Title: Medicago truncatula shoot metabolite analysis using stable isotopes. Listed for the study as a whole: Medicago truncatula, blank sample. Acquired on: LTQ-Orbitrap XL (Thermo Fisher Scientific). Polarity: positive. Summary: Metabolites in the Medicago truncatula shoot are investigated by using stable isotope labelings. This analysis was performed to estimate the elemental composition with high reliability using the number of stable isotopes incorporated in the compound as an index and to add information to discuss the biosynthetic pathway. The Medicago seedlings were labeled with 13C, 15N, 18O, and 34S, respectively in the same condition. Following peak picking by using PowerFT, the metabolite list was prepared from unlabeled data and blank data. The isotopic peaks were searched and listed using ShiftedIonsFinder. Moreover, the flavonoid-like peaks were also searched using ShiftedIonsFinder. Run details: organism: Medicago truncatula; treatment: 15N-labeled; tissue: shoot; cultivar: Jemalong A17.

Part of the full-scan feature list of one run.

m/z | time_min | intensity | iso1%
290.848 | 5.63 | 1.1e7 | 4
206.886 | 5.63 | 9.1e6 | 2
165.071 | 5.63 | 3.2e6 | 8
542.732 | 5.63 | 3.0e6 | 7
458.771 | 5.63 | 3.0e6 | 6
374.809 | 5.63 | 2.3e6 | 5
203.027 | 5.63 | 1.9e6 | 6
141.008 | 5.63 | 1.8e6 | -
626.694 | 5.63 | 1.2e6 | -
710.655 | 5.63 | 7.7e5 | -
212.852 | 5.66 | 2.0e6 | -
174.896 | 5.66 | 1.5e6 | -
194.033 | 5.66 | 9.2e5 | -
231.989 | 5.66 | 7.9e5 | -
197.024 | 5.66 | 7.6e5 | -
234.980 | 5.66 | 7.4e5 | -
255.019 | 5.68 | 2.5e6 | -
177.098 | 5.68 | 2.4e6 | 6
156.077 | 5.68 | 2.0e6 | 7
159.068 | 5.68 | 1.5e6 | 9
103.052 | 5.68 | 1.4e6 | 5
338.980 | 5.68 | 1.1e6 | -
254.022 | 5.68 | 1.1e6 | -
215.054 | 5.68 | 9.7e5 | -
157.074 | 5.68 | 9.0e5 | -
301.024 | 5.68 | 8.0e5 | -
179.107 | 5.70 | 1.1e8 | 8
175.119 | 5.70 | 3.1e7 | 8
217.063 | 5.70 | 7.7e6 | -
216.066 | 5.70 | 3.3e6 | -
189.160 | 5.70 | 2.5e6 | 13
213.075 | 5.70 | 2.3e6 | -
395.163 | 5.70 | 1.5e6 | 9
394.166 | 5.70 | 1.5e6 | -
343.171 | 5.70 | 1.2e6 | -
215.069 | 5.70 | 1.0e6 | -
391.175 | 5.70 | 9.8e5 | -
352.996 | 5.70 | 8.8e5 | -
342.174 | 5.70 | 7.3e5 | -
178.110 | 5.73 | 5.6e7 | 1
176.116 | 5.73 | 7.7e6 | -
357.207 | 5.73 | 6.9e6 | 13
356.210 | 5.73 | 5.3e6 | -
353.219 | 5.73 | 4.1e6 | 13
352.222 | 5.73 | 1.8e6 | -
354.216 | 5.73 | 1.4e6 | -
534.310 | 5.73 | 1.4e6 | -
455.184 | 5.73 | 1.2e6 | -
315.040 | 5.73 | 1.1e6 | -
531.319 | 5.73 | 1.1e6 | -
454.187 | 5.73 | 9.7e5 | -
533.313 | 5.73 | 8.8e5 | -
530.322 | 5.73 | 8.6e5 | -
451.196 | 5.73 | 7.5e5 | -
173.011 | 5.79 | 5.4e6 | 4
172.014 | 5.79 | 1.3e6 | -
313.155 | 5.79 | 7.7e5 | -
107.047 | 5.82 | 1.6e6 | -
135.055 | 5.84 | 2.4e8 | 0
134.058 | 5.84 | 5.4e7 | 1
133.061 | 5.84 | 2.3e7 | 1
134.058 | 5.86 | 5.7e7 | 1
269.102 | 5.86 | 2.3e7 | 9
268.105 | 5.86 | 1.0e7 | 10
267.108 | 5.86 | 5.6e6 | 9
403.150 | 5.86 | 2.5e6 | 14
536.201 | 5.86 | 2.2e6 | 47
402.153 | 5.86 | 1.6e6 | -
117.031 | 5.86 | 1.6e6 | -
537.197 | 5.86 | 1.3e6 | 21
535.204 | 5.86 | 1.3e6 | 85
401.156 | 5.86 | 1.1e6 | -
266.111 | 5.86 | 1.0e6 | -
135.055 | 5.88 | 2.5e8 | -
134.058 | 5.88 | 5.4e7 | 1
133.061 | 5.88 | 2.4e7 | 1
149.070 | 5.93 | 6.2e6 | 2
147.076 | 5.96 | 1.8e6 | 9
135.042 | 5.98 | 2.0e6 | 6
130.050 | 5.98 | 1.1e6 | -
148.074 | 6.00 | 9.1e6 | 1
184.073 | 6.00 | 1.5e6 | -
283.118 | 6.00 | 1.1e6 | 9
103.052 | 6.00 | 1.1e6 | 5
282.121 | 6.00 | 7.6e5 | -
135.055 | 6.03 | 3.8e7 | -
149.071 | 6.03 | 2.1e7 | 6
134.058 | 6.05 | 7.2e6 | -
184.074 | 6.05 | 3.3e6 | -
185.071 | 6.05 | 2.4e6 | 6
121.063 | 6.08 | 2.5e6 | 5
193.123 | 6.12 | 1.9e6 | 9
265.112 | 6.14 | 2.0e7 | 12
149.058 | 6.14 | 7.5e6 | 6
133.060 | 6.14 | 1.9e6 | -
189.135 | 6.14 | 1.4e6 | 6
122.071 | 6.14 | 8.8e5 | 5
149.058 | 6.19 | 7.2e6 | 6
135.078 | 6.19 | 2.0e6 | 6
105.104 | 6.24 | 6.7e6 | 5
104.107 | 6.24 | 5.3e6 | 4
104.107 | 6.26 | 4.2e6 | 5
105.068 | 6.26 | 1.7e6 | 5
179.094 | 6.26 | 1.6e6 | 9
265.095 | 6.26 | 1.3e6 | 11
195.087 | 6.29 | 1.6e6 | 5
178.097 | 6.29 | 8.8e5 | 6
105.104 | 6.31 | 3.5e6 | -
181.050 | 6.39 | 1.7e7 | 8
136.050 | 6.39 | 1.1e6 | -
119.024 | 6.41 | 9.5e5 | 4
181.050 | 6.44 | 3.2e7 | 4
180.053 | 6.44 | 1.6e7 | 1
179.056 | 6.44 | 6.8e6 | 1
360.096 | 6.44 | 5.5e6 | -
361.093 | 6.44 | 5.2e6 | 10
137.047 | 6.44 | 4.8e6 | 3
177.062 | 6.44 | 4.1e6 | 4
359.099 | 6.44 | 3.5e6 | -
358.102 | 6.44 | 2.4e6 | -
357.105 | 6.44 | 2.3e6 | 8
136.050 | 6.44 | 2.0e6 | 4
315.098 | 6.44 | 1.1e6 | 9
356.108 | 6.44 | 9.6e5 | -
135.053 | 6.44 | 8.4e5 | -
135.055 | 6.46 | 3.9e6 | -
178.059 | 6.49 | 3.7e6 | 4
219.006 | 6.49 | 1.7e6 | 6
218.009 | 6.49 | 8.8e5 | 5
309.147 | 6.49 | 8.0e5 | 10
314.101 | 6.49 | 7.4e5 | -
123.066 | 6.52 | 1.1e6 | -
203.032 | 6.52 | 9.2e5 | 5
118.086 | 6.54 | 8.9e5 | 10
135.055 | 6.60 | 4.5e6 | -
192.100 | 6.60 | 8.5e5 | 8
207.139 | 6.67 | 9.3e5 | 8
202.082 | 6.67 | 8.1e5 | 7
163.040 | 6.70 | 4.1e6 | 4
117.068 | 6.70 | 2.4e6 | -
116.071 | 6.70 | 1.0e6 | -
117.068 | 6.75 | 9.8e6 | 7
116.071 | 6.75 | 3.5e6 | -
381.080 | 6.75 | 3.2e6 | 13
523.167 | 6.75 | 1.5e6 | 16
522.170 | 6.75 | 7.5e5 | -
343.124 | 6.78 | 4.4e6 | 13
361.148 | 6.78 | 4.0e6 | 13
477.172 | 6.78 | 2.9e6 | 18
459.185 | 6.78 | 1.5e6 | 20
135.078 | 6.78 | 1.1e6 | -
523.188 | 6.78 | 1.0e6 | 22
360.150 | 6.81 | 1.6e7 | 12
325.113 | 6.81 | 4.2e6 | 14
702.267 | 6.81 | 3.8e6 | 22
1044.384 | 6.81 | 2.5e6 | 45
388.182 | 6.81 | 2.0e6 | 17
707.223 | 6.81 | 1.7e6 | 27
685.241 | 6.81 | 1.7e6 | 26
723.197 | 6.81 | 8.5e5 | 26
135.078 | 6.83 | 4.3e6 | 6
365.106 | 6.83 | 2.8e6 | -
162.089 | 6.83 | 1.1e6 | -
134.081 | 6.83 | 8.5e5 | -
302.145 | 6.89 | 4.2e6 | 12
285.118 | 6.89 | 2.3e6 | 10
307.100 | 6.89 | 1.2e6 | 10
323.074 | 6.89 | 1.1e6 | -
123.065 | 6.89 | 1.1e6 | -
139.052 | 6.89 | 9.5e5 | -
644.262 | 6.89 | 8.0e5 | 19
419.166 | 6.89 | 7.8e5 | 17
181.050 | 6.92 | 7.6e5 | -
135.055 | 6.95 | 2.2e6 | -
315.129 | 6.95 | 1.8e6 | 12
332.155 | 6.95 | 1.0e6 | 12
153.076 | 6.95 | 9.9e5 | -
337.111 | 6.95 | 8.9e5 | 9
138.051 | 6.97 | 7.9e5 | -
138.055 | 7.00 | 7.7e7 | 0
139.052 | 7.00 | 2.3e7 | 8
139.058 | 7.00 | 5.6e6 | 3
275.103 | 7.00 | 5.1e6 | 14
276.100 | 7.00 | 2.9e6 | 18
163.110 | 7.05 | 8.6e5 | -
242.087 | 7.11 | 1.9e6 | 8
247.043 | 7.11 | 1.2e6 | 8
263.017 | 7.11 | 8.7e5 | 7
176.105 | 7.14 | 3.3e6 | -
175.108 | 7.14 | 2.6e6 | -
330.140 | 7.14 | 1.7e6 | 12
207.050 | 7.14 | 9.3e5 | 7
193.071 | 7.16 | 4.7e6 | 8
233.063 | 7.16 | 2.9e6 | 8
228.108 | 7.16 | 2.5e6 | -
249.037 | 7.16 | 1.5e6 | -
147.065 | 7.16 | 8.7e5 | -
459.103 | 7.16 | 7.4e5 | -
144.102 | 7.18 | 7.2e7 | 0
145.099 | 7.18 | 2.1e7 | 7
287.197 | 7.18 | 1.2e7 | 16
288.194 | 7.18 | 7.1e6 | 15
145.105 | 7.18 | 5.2e6 | 3
242.124 | 7.18 | 4.0e6 | 7
225.097 | 7.18 | 3.8e6 | 9
316.160 | 7.18 | 3.5e6 | 9
299.134 | 7.18 | 3.1e6 | 11
321.116 | 7.18 | 1.0e6 | 12
247.079 | 7.18 | 8.0e5 | -
302.135 | 7.21 | 8.1e6 | 14
205.082 | 7.21 | 3.7e6 | 8
340.124 | 7.21 | 2.5e6 | 9
206.079 | 7.21 | 2.3e6 | -
137.081 | 7.21 | 1.9e6 | 6
202.082 | 7.21 | 1.7e6 | -
141.047 | 7.21 | 1.5e6 | -
163.060 | 7.21 | 1.4e6 | -
160.072 | 7.21 | 1.3e6 | -
205.074 | 7.21 | 1.3e6 | -
193.048 | 7.21 | 1.3e6 | -
170.056 | 7.21 | 1.2e6 | -
289.189 | 7.21 | 1.1e6 | 12
256.082 | 7.21 | 1.1e6 | -
140.050 | 7.21 | 9.6e5 | -
221.055 | 7.21 | 9.6e5 | -
151.060 | 7.21 | 8.3e5 | -
282.101 | 7.21 | 7.5e5 | -
203.079 | 7.21 | 7.4e5 | -
119.083 | 7.23 | 3.4e6 | -
149.084 | 7.23 | 2.1e6 | -
133.089 | 7.23 | 1.9e6 | -
130.098 | 7.23 | 1.7e6 | 5
273.192 | 7.23 | 1.5e6 | 13
276.184 | 7.23 | 1.5e6 | 13
118.086 | 7.23 | 1.1e6 | -
148.087 | 7.23 | 8.1e5 | -
130.086 | 7.25 | 1.0e6 | 7
191.118 | 7.25 | 7.4e5 | -
119.083 | 7.28 | 1.3e7 | 7
135.055 | 7.28 | 2.2e6 | -
118.086 | 7.30 | 5.6e6 | 3
119.083 | 7.32 | 1.7e7 | 6
144.102 | 7.32 | 5.9e6 | -
118.086 | 7.37 | 2.0e6 | 8
332.134 | 7.37 | 1.6e6 | 15
135.055 | 7.37 | 1.5e6 | -
333.131 | 7.37 | 9.7e5 | 16
138.055 | 7.40 | 1.1e6 | -
135.055 | 7.50 | 1.3e6 | -
144.102 | 7.67 | 4.2e6 | 6
158.118 | 7.78 | 1.5e6 | -
145.099 | 7.81 | 1.1e6 | -
158.118 | 7.84 | 2.0e6 | -
144.102 | 7.95 | 3.8e6 | -
158.118 | 8.01 | 2.0e6 | -
119.083 | 8.36 | 9.7e5 | 6
119.083 | 8.42 | 9.9e5 | 6
158.118 | 8.48 | 1.8e6 | -
144.102 | 8.48 | 9.7e5 | -
119.083 | 8.51 | 8.3e5 | -
158.118 | 8.60 | 1.7e6 | -
195.088 | 9.07 | 9.8e5 | -
151.055 | 9.31 | 9.8e5 | 6
158.118 | 9.35 | 3.6e6 | 9
158.118 | 9.38 | 3.0e6 | 10
158.118 | 10.01 | 4.2e6 | -
146.093 | 10.01 | 2.8e6 | 7
302.135 | 10.01 | 2.4e6 | 12
254.124 | 10.04 | 2.1e6 | 10
140.050 | 10.04 | 1.5e6 | 5
159.121 | 10.04 | 1.1e6 | -
237.097 | 10.04 | 1.0e6 | 9
259.079 | 10.04 | 1.0e6 | 9
286.150 | 10.04 | 7.9e5 | 11
316.160 | 10.07 | 7.9e5 | 12
206.079 | 10.16 | 5.8e6 | 8
205.082 | 10.16 | 5.1e6 | 1
210.061 | 10.29 | 1.2e6 | 6
215.016 | 10.32 | 9.7e5 | 7
210.061 | 10.35 | 9.9e5 | 8
239.113 | 10.73 | 1.0e6 | 10
256.139 | 10.73 | 1.0e6 | 10
261.095 | 10.73 | 9.8e5 | 9
231.084 | 10.77 | 1.5e6 | 10
226.129 | 10.77 | 1.0e6 | 9
209.102 | 10.77 | 7.4e5 | 9
205.082 | 10.83 | 3.4e6 | 8
206.079 | 10.89 | 4.4e6 | 7
332.134 | 11.37 | 1.1e6 | 17
163.060 | 11.40 | 9.4e5 | 8
231.084 | 11.47 | 3.7e6 | 8
226.129 | 11.47 | 2.2e6 | 8
209.102 | 11.47 | 1.7e6 | 8
332.123 | 11.47 | 1.3e6 | 25
228.076 | 11.47 | 1.2e6 | 19
439.179 | 11.47 | 1.1e6 | 19
436.171 | 11.47 | 1.1e6 | 38
133.099 | 12.22 | 3.5e6 | -
221.092 | 12.25 | 1.7e6 | 12
312.129 | 12.31 | 1.5e6 | 12
133.099 | 12.34 | 2.2e7 | 0
132.102 | 12.34 | 3.2e6 | 2
132.102 | 12.37 | 4.4e6 | 2
133.099 | 12.40 | 1.8e7 | 0
317.083 | 12.49 | 2.2e6 | -
316.584 | 12.49 | 1.4e6 | 25
388.136 | 12.55 | 1.3e6 | 17
183.078 | 12.61 | 1.9e6 | 10
133.099 | 12.70 | 8.2e6 | 13
443.190 | 12.73 | 1.4e6 | 19
133.099 | 12.77 | 1.6e7 | 6
132.102 | 12.77 | 3.1e6 | 1
132.102 | 12.80 | 2.6e6 | 1
328.124 | 12.89 | 7.3e6 | 13
333.080 | 12.89 | 2.8e6 | 12
311.098 | 12.89 | 2.2e6 | 12
293.087 | 12.89 | 1.7e6 | 14
275.076 | 12.89 | 1.2e6 | 13
356.156 | 12.89 | 9.4e5 | 13
273.090 | 12.92 | 1.2e6 | 11
272.092 | 12.95 | 8.9e5 | -
270.155 | 13.08 | 1.3e6 | 11
253.128 | 13.08 | 1.2e6 | 11
275.110 | 13.08 | 1.0e6 | 12
324.091 | 13.11 | 1.6e6 | -
323.592 | 13.11 | 1.1e6 | 30
221.092 | 13.56 | 3.0e6 | 12
203.082 | 13.56 | 9.4e5 | 12
418.135 | 13.62 | 9.1e5 | -
306.101 | 13.71 | 1.4e7 | 13
289.126 | 13.95 | 1.3e6 | 11
267.144 | 13.95 | 1.2e6 | 14
287.110 | 13.95 | 8.4e5 | 11
245.100 | 14.01 | 2.7e6 | 9
464.202 | 14.01 | 2.3e6 | 40
353.147 | 14.01 | 2.1e6 | 29
242.091 | 14.01 | 1.9e6 | 20
223.118 | 14.01 | 1.6e6 | 9
240.144 | 14.01 | 1.2e6 | 11
467.211 | 14.01 | 8.0e5 | 21
163.060 | 14.01 | 7.7e5 | 6
347.126 | 14.11 | 1.2e6 | 16
328.197 | 14.22 | 1.4e6 | 14
438.143 | 14.22 | 9.1e5 | 18
298.186 | 14.33 | 8.1e5 | 14
319.137 | 14.59 | 8.2e5 | 12
297.155 | 14.59 | 7.6e5 | 15
322.114 | 14.70 | 1.2e6 | 13
308.134 | 14.81 | 1.3e6 | 13
313.090 | 14.81 | 7.6e5 | 14
120.081 | 15.11 | 3.9e6 | 1
166.086 | 15.14 | 5.9e7 | 1
167.080 | 15.14 | 1.0e6 | 9
167.083 | 15.16 | 9.6e7 | 7
121.078 | 15.16 | 1.1e7 | 9
120.081 | 15.16 | 7.7e6 | 0
565.263 | 15.16 | 1.0e6 | 25
332.163 | 15.16 | 8.6e5 | 18
166.086 | 15.19 | 4.5e7 | 1
167.088 | 15.19 | 2.4e6 | 7
461.179 | 15.22 | 1.4e6 | 21
460.182 | 15.22 | 9.5e5 | -
317.085 | 15.27 | 8.4e5 | 13
167.084 | 15.29 | 7.8e6 | -
312.129 | 15.29 | 2.1e6 | 13
355.150 | 15.29 | 9.0e5 | 18
200.092 | 15.42 | 1.8e6 | 10
201.089 | 15.42 | 1.2e6 | 9
355.150 | 15.62 | 1.6e6 | 16
356.148 | 15.62 | 9.3e5 | 17
220.118 | 15.66 | 9.8e5 | 26
392.101 | 15.69 | 1.4e6 | 17
221.115 | 15.72 | 3.9e6 | 9
220.118 | 15.72 | 2.8e6 | 9
221.092 | 15.78 | 3.9e6 | 12
283.144 | 15.84 | 2.8e6 | 15
449.130 | 15.87 | 1.0e6 | 19
259.116 | 16.03 | 1.1e6 | 10
256.107 | 16.03 | 1.0e6 | 25
408.130 | 16.06 | 8.0e5 | 19
392.101 | 16.24 | 1.9e7 | 16
342.213 | 16.24 | 1.2e7 | 15
314.181 | 16.24 | 1.0e7 | 13
319.137 | 16.24 | 6.4e6 | 12
135.102 | 16.24 | 2.9e6 | 7
297.155 | 16.24 | 1.2e6 | 12
159.078 | 16.29 | 1.6e6 | 8
158.081 | 16.29 | 7.9e5 | 7
332.134 | 16.35 | 1.3e6 | 17
353.145 | 16.61 | 9.4e5 | 14
326.145 | 16.64 | 2.0e6 | 13
342.176 | 16.93 | 3.3e6 | 13
347.132 | 16.93 | 1.7e6 | 14
326.145 | 17.34 | 1.4e7 | 13
331.100 | 17.34 | 4.2e6 | 13
634.256 | 17.34 | 3.0e6 | 26
639.212 | 17.34 | 1.9e6 | 28
291.108 | 17.34 | 1.4e6 | 14
354.176 | 17.34 | 1.4e6 | 16
194.550 | 17.34 | 1.3e6 | 16
